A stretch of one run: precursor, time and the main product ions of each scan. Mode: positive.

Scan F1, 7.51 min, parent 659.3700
mz = [138.914, 268.765, 659.371]
height = [0.95, 0.98, 100.00]

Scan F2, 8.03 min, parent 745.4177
mz = [745.418]
height = [100.00]

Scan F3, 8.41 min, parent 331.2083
mz = [229.182, 331.209]
height = [1.40, 100.00]

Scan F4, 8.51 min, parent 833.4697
mz = [833.469]
height = [100.00]

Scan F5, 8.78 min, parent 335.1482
mz = [131.118, 215.106, 229.122, 243.136, 247.133, 271.131, 275.129, 289.142, 317.141, 335.144]
height = [16.17, 19.04, 24.32, 17.55, 13.15, 14.66, 19.40, 18.32, 19.59, 100.00]

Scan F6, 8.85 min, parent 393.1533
mz = [79.053, 93.069, 119.084, 131.084, 145.100, 241.121, 287.127, 375.141, 375.264, 393.151]
height = [13.92, 14.05, 14.70, 13.48, 13.77, 13.25, 15.31, 17.74, 22.97, 100.00]

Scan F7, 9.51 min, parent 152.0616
mz = [137.083, 152.062]
height = [0.94, 100.00]

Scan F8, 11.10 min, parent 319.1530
mz = [157.101, 199.111, 213.128, 241.122, 255.137, 259.130, 273.146, 301.142, 301.178, 319.151]
height = [17.83, 17.92, 21.26, 20.48, 21.09, 28.05, 26.10, 24.89, 17.22, 100.00]

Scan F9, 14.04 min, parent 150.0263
mz = [112.047, 121.028, 122.032, 150.027]
height = [0.78, 1.92, 13.19, 100.00]

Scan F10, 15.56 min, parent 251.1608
mz = [191.105, 191.143, 193.049, 195.117, 205.097, 209.133, 219.137, 223.113, 236.119, 251.161]
height = [1.44, 1.16, 2.02, 1.17, 1.77, 1.10, 1.31, 1.70, 0.98, 100.00]

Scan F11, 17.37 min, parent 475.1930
mz = [95.085, 107.085, 119.085, 121.100, 133.101, 135.080, 161.095, 321.168, 389.117, 475.190]
height = [6.23, 7.70, 4.54, 6.38, 4.66, 4.61, 5.64, 4.85, 14.45, 100.00]

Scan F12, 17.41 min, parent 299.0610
mz = [183.115, 197.131, 225.125, 225.162, 239.104, 239.142, 253.194, 257.115, 281.152, 281.188]
height = [73.98, 54.31, 78.46, 56.64, 55.03, 100.00, 71.89, 57.92, 68.57, 61.47]

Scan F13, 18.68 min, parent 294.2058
mz = [234.155]
height = [100.00]

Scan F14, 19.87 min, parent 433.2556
mz = [95.085, 98.984, 109.101, 121.101, 133.100, 143.069, 159.116, 169.099, 213.127, 321.129]
height = [79.26, 74.77, 76.33, 79.14, 91.44, 81.20, 68.52, 54.90, 73.02, 100.00]

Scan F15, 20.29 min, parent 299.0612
mz = [109.101, 171.116, 185.131, 215.142, 225.128, 225.163, 239.143, 239.179, 281.192, 284.118]
height = [58.67, 59.54, 61.69, 57.96, 100.00, 62.70, 61.73, 73.05, 65.76, 60.35]

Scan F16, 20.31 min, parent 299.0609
mz = [133.100, 157.100, 171.117, 225.126, 225.163, 239.142, 257.117, 257.152, 271.204, 284.156]
height = [71.32, 72.11, 69.74, 84.54, 83.33, 68.62, 100.00, 67.97, 75.09, 63.36]

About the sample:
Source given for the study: environmental samples
Instrument: Q Exactive
Preparation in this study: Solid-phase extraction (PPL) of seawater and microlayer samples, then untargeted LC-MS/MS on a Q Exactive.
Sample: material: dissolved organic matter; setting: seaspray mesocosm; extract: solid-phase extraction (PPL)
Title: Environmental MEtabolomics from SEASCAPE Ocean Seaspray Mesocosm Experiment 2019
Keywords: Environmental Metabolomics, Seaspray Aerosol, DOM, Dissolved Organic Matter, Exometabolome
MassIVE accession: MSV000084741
